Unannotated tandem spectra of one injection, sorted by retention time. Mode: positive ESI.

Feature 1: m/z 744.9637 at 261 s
>30%: 89.0617	133.0864	177.1126. 10-30%: 102.0694	124.0816	144.0779	155.0996	221.1383. <10%: 87.0466	131.0711	134.0898	146.0947	166.0907	199.1256.

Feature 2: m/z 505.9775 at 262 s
>30%: 73.0313	89.0616	102.0691	124.0817	133.0865	177.1124. 10-30%: 80.0570	87.0461. <10%: 58.0466	90.0650	111.0740	134.0901	146.0943	155.0998.

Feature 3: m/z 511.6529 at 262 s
>30%: 89.0615	102.0689	124.0815	133.0864	177.1123. 10-30%: 73.0312	80.0570	87.0461	144.0770	146.0943. <10%: 131.0704	134.0896	155.0998	221.1386.

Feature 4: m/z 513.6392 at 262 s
>30%: 89.0616	102.0690	124.0813	133.0864	177.1123. 10-30%: 73.0313	80.0570	87.0461	146.0943. <10%: 131.0706	134.0898	144.0770	155.0997	221.1385.

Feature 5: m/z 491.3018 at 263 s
>30%: 73.0313	89.0615	102.0690	133.0863. 10-30%: 80.0568	87.0465	124.0813	177.1120. <10%: 90.0668	111.0742	131.0706	134.0910	146.0947	155.1001.

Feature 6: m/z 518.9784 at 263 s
>30%: 89.0616	102.0691	124.0815	133.0865	177.1124. 10-30%: 73.0314	80.0570	87.0461	146.0943. <10%: 58.0464	111.0741	131.0708	134.0898	155.0998.

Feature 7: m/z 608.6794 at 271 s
>30%: 89.0577	102.0646	124.0761	133.0806	177.1048. 10-30%: 73.0281	80.0535	87.0422	146.0879	155.0931. <10%: 131.0647	134.0839	144.0713	221.1289.

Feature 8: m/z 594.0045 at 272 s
>30%: 89.0576	102.0645	124.0763	133.0806	177.1047. 10-30%: 73.0280	80.0536	87.0424	146.0881	155.0931. <10%: 131.0646	134.0840	144.0711	221.1286.

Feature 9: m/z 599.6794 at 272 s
>30%: 89.0577	133.0806	177.1048. 10-30%: 80.0535	87.0422	102.0644	124.0760	144.0714	146.0879	155.0929	221.1292. <10%: 73.0283	134.0838	166.0829.

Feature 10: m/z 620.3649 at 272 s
>30%: 89.0577	102.0646	124.0762	133.0806	177.1045. 10-30%: 73.0283	80.0537	87.0424	146.0882	155.0928. <10%: 131.0649	144.0710	221.1291	539.9845.

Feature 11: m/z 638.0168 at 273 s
>30%: 89.0561	102.0627	124.0738	133.0782	177.1012. 10-30%: 73.0269	80.0520	87.0406	146.0853	155.0900. <10%: 131.0628	134.0813	144.0686	221.1248.

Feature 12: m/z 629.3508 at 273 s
>30%: 89.0560	133.0782	177.1014. 10-30%: 102.0627	124.0739	144.0686	146.0850	155.0901	166.0799	221.1246. <10%: 73.0269	80.0520	87.0406	131.0623.

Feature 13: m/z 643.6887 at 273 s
>30%: 89.0561	133.0783	177.1013. 10-30%: 80.0520	87.0407	102.0627	124.0740	144.0684	146.0856	155.0901	166.0801	221.1246. <10%: 73.0269	188.0918.

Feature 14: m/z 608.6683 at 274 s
>30%: 89.0561	102.0629	124.0736	133.0783	177.1009	180.0907. 10-30%: 73.0267	80.0524	87.0409	144.0683	146.0851	303.1525. <10%: 155.0903	221.1244.

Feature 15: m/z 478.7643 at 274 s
>30%: 73.0268	89.0561	102.0627	133.0782. 10-30%: 80.0520	87.0409	124.0739	177.1012. <10%: 58.0434	131.0615	134.0803	144.0676	146.0855	155.0901.

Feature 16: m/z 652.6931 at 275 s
>30%: 89.0562	102.0631	124.0741	133.0786	177.1018. 10-30%: 73.0270	80.0525	87.0406	146.0857	155.0905. <10%: 131.0630	134.0819	144.0692	221.1248.

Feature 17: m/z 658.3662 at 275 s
>30%: 89.0562	133.0783	177.1017. 10-30%: 87.0403	102.0629	124.0742	144.0685	146.0858	155.0903	166.0803	221.1249. <10%: 80.0521	134.0819	188.0923.

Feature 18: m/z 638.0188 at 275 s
>30%: 89.0564	102.0630	124.0741	133.0785	177.1018. 10-30%: 73.0273	80.0522	87.0408	146.0857	155.0899. <10%: 131.0623	134.0814	144.0689	221.1251.

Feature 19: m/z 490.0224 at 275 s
>30%: 73.0270	89.0563	102.0628	133.0783	177.1017. 10-30%: 80.0524	87.0408	124.0741	146.0854. <10%: 58.0432	111.0677	131.0637	144.0675	155.0892.

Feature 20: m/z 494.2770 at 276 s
>30%: 89.0563	102.0625	124.0739	133.0785	177.1013. 10-30%: 73.0269	80.0522	87.0409	144.0681	146.0847. <10%: 90.0609	134.0812	155.0914	221.1249.

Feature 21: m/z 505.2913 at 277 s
>30%: 89.0576	124.0754	133.0805	177.1047. 10-30%: 73.0283	80.0540	87.0424	102.0644	144.0715	146.0881. <10%: 134.0841	155.0937	166.0826	221.1289.

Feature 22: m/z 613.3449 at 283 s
>30%: 180.0964. 10-30%: 133.0830	181.1001. <10%: 87.0441	89.0586	102.0662	126.0866	144.0725	146.0900	166.0862	177.1090	305.1766	321.1766.

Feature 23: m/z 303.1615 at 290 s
>30%: 243.1426. 10-30%: 166.0804	180.0965	215.1121	228.1199	244.1431	303.1625. <10%: 120.0767	148.0742	214.0991	215.1484	226.1173	229.1231	230.1338.

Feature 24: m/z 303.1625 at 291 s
>30%: 243.1417. 10-30%: 215.1108	230.1337	244.1470	303.1623. <10%: 124.0734	148.0721	166.0813	180.0966	214.1041	226.1187	227.1126	228.1182	229.1272.

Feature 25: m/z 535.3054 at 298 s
>30%: 89.0588	115.0735	133.0823. 10-30%: 102.0657	144.0726	177.1075	195.0848. <10%: 87.0422	123.0406	124.0781	146.0922	183.0592	221.1314	285.1234.

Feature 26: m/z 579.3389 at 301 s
>30%: 89.0592	115.0731	133.0834. 10-30%: 102.0657	124.0780	146.0894	177.1071	195.0847. <10%: 116.0743	129.0885	137.0545	144.0732	166.0848	337.0953.

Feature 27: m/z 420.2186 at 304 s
>30%: 166.0809	295.1362. 10-30%: 130.0621	296.1407. <10%: 97.0646	121.0615	121.1009	123.0799	124.0731	167.0825	180.0968	195.0828	236.1229	297.1422.

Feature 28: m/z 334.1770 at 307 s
>30%: 149.0559. 10-30%: 105.0312	123.0781	150.0570. <10%: 97.0632	141.0856	277.1366.

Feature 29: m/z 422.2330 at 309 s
>30%: 130.0620. 10-30%: 131.0653	168.0967	180.0968. <10%: 108.0797	123.0781	169.0987	181.1019	275.1649	293.1774	295.1351.

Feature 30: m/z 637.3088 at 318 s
>30%: 345.1358. 10-30%: 180.0979	346.1391. <10%: 89.0591	181.1018	195.0838	337.0973	347.1370.

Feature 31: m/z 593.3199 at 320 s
>30%: 180.0970	303.1627. 10-30%: 470.2517. <10%: 124.0734	181.1008	304.1664	305.1721	343.1562	344.1633	345.1727	468.2371	469.2365	471.2562.

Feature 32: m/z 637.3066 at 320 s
>30%: 345.1359. 10-30%: 180.0960	346.1375. <10%: 123.0390	335.1222	347.1402.

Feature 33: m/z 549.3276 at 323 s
>30%: 180.0968	257.1576. 10-30%: 134.0931	181.1006	258.1606. <10%: 89.0592	99.0422	123.0367	124.0786	143.1022	195.0813	197.0729	211.0865	267.1120.

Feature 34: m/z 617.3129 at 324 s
>30%: 202.0781	315.1594	327.1591. 10-30%: 148.0697	316.1627. <10%: 180.0969	203.0826	313.1435	325.1443	328.1602	475.9790	477.9799	539.9918	558.0019.

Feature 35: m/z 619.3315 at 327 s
>30%: 202.0786	315.1594	539.9943. 10-30%: 148.0698	316.1635	327.1595	393.9624	415.9617	455.9760	475.9816	477.9774	558.0029	619.3312. <10%: 413.9656.

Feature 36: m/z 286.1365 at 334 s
>30%: 135.0415	201.0489. 10-30%: 115.0515	143.0453	171.0397	286.1357. <10%: 97.0638	112.0736	123.0777	131.0459	136.0444	159.0408	173.0555	202.0529.

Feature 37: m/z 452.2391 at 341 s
>30%: 413.2587. 10-30%: 97.0650	145.0981	309.2505	355.2484	414.2568. <10%: 121.0591	121.1015	123.0385	123.0776	191.0659	195.0818	199.1413	337.2471.

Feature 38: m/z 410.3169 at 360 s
>30%: 357.2689. 10-30%: 135.1144	147.1127	161.1282	175.1431	195.1321	215.1736	247.1624	358.2719. <10%: 121.0993	149.1279	163.1441	221.1466	261.1763.

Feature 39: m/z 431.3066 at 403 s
>30%: 253.1895	271.1995. 10-30%: 147.1134	157.0979	159.1123	175.1080	255.2039	272.2031	273.2141	413.2947. <10%: 121.0990	133.0986	171.1125	254.1940.

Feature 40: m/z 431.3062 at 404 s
>30%: 253.1898	271.1993. 10-30%: 121.0998	145.0999	147.1137	157.0991	159.1132	254.1938	255.2049	272.2027	273.2137	413.2986. <10%: 109.0999	175.1083.

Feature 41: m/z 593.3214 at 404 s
>30%: 301.1478. 10-30%: 180.0979	302.1507. <10%: 97.0631	137.0547	181.0984	195.0847	299.1349	303.1605	305.1794	466.2248.

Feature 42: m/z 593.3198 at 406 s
>30%: 180.0979	301.1482. 10-30%: 302.1519. <10%: 123.0383	181.1001	195.0819	253.1000	255.1157	295.1076	303.1544	466.2263	467.2286.

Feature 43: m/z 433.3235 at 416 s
>30%: 161.1288	255.2040	273.2153. 10-30%: 256.2066	274.2177	415.3109. <10%: 85.0649	107.0845	123.0762	135.1141	147.1150	159.1139	271.2001	357.2681.

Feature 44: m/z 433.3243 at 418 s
>30%: 255.2048	273.2155. 10-30%: 147.1131	161.1295	256.2106	274.2187	415.3146. <10%: 95.0846	121.1003	133.0981	159.1137	357.2690	416.3176	433.3220.

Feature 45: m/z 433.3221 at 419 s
>30%: 255.2057	273.2154. 10-30%: 147.1142	159.1133	161.1297	256.2086	274.2188	415.3107. <10%: 113.0585	121.0994	145.0998	173.1288	357.2734	433.3218.

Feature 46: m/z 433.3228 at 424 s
>30%: 255.2049	273.2154. 10-30%: 147.1131	161.1288	256.2082	274.2189	415.3113. <10%: 113.0581	145.0977	159.1136	173.1283	357.2736	416.3172	433.3215.

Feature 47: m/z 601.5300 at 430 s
>30%: 247.2368	265.2471	283.2574. 10-30%: 139.1091	149.1289	153.1244	163.1446	167.1395	195.1698	248.2405	266.2506	284.2611. <10%: 125.0940	181.1539.

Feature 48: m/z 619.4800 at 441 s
>30%: 321.2340. 10-30%: 322.2364	539.9975. <10%: 323.1404	323.2390	331.9464	357.2422	393.9622	413.9673	415.9619	455.9810	475.9860	477.9797	558.0044.

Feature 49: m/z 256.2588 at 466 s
>30%: 256.2589. 10-30%: 102.0925	137.0949. <10%: 88.0747	116.1022	123.0786	123.1160	153.9945	161.0884	213.0296.

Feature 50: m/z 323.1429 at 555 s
>30%: 86.0966	121.0604	323.1396. 10-30%: 71.0869	79.0553	85.1023	97.0655	121.0977	137.0589	163.0719	209.0732	251.1220	256.2601	284.2904.

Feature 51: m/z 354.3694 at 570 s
>30%: 284.2912	354.3691. <10%: 60.0475	71.0877	85.1040	88.0764	109.1013	116.1079	123.0413	123.0788	158.1541	179.1044	209.0745	285.2939.

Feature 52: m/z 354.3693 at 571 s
>30%: 284.2913	354.3689. <10%: 60.0483	83.0869	85.1024	88.0761	102.0905	109.1004	123.0406	123.0784	158.1521	209.0771	223.0889	285.2951.

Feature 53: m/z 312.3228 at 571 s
>30%: 181.0802	312.3219. 10-30%: 123.0788	310.3069. <10%: 60.0485	81.0711	95.0839	109.1008	121.0621	121.0995	123.0409	195.0986	237.1055	256.2637.

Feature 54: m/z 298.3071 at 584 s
>30%: 298.3071. 10-30%: 81.0724	95.0854	123.0803	123.1155. <10%: 71.0885	85.1025	102.0916	109.1017	111.0434	111.0792	116.1058	159.1158	181.0825.

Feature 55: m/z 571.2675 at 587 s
>30%: 123.0411	137.0548	181.0810	195.0875	197.0763	209.0769	237.1066	255.1163	329.1512. 10-30%: 121.0620	179.0658	267.1156	311.1414	313.1599.

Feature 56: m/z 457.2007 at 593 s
>30%: 123.0401	137.0567	181.0798	197.0764	209.0766	255.1195	267.1180. 10-30%: 121.0602	123.1152	183.0592	195.0885	223.0902	237.1072	269.1330.

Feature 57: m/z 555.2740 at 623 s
>30%: 123.0411	181.0814	195.0877. 10-30%: 123.0800	137.0561	177.0878	193.0795	196.0859	197.0763	209.0768	223.0919	237.1069	295.1501	313.1588.

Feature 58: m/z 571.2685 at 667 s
>30%: 123.0414	137.0564	177.0854	181.0809	195.0968	197.0754	209.0763	237.1065	255.1153	267.1190	311.1449	313.1605. 10-30%: 211.0921	251.1219.

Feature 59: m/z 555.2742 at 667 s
>30%: 123.0410	137.0560	181.0807	193.0820	195.0957	209.0746	237.1097	251.1191. 10-30%: 121.0622	255.1161	267.1143	295.1486	311.1418	553.2936.

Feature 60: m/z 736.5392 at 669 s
>30%: 74.0987. 10-30%: 123.0411	137.0563	197.0763	255.1182. <10%: 181.0819	193.0802	195.0933	209.0755	211.0907	221.1123	237.1072	277.1413	329.1557.

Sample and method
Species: Homo sapiens
Acquired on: maXis
Preparation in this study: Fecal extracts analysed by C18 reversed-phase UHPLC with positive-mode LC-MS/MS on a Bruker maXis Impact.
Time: post supplementation
Material: feces
Treatment: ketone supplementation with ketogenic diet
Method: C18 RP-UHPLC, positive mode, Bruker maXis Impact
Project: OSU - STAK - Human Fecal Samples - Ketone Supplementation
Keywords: fecal, ketone, human
Accession: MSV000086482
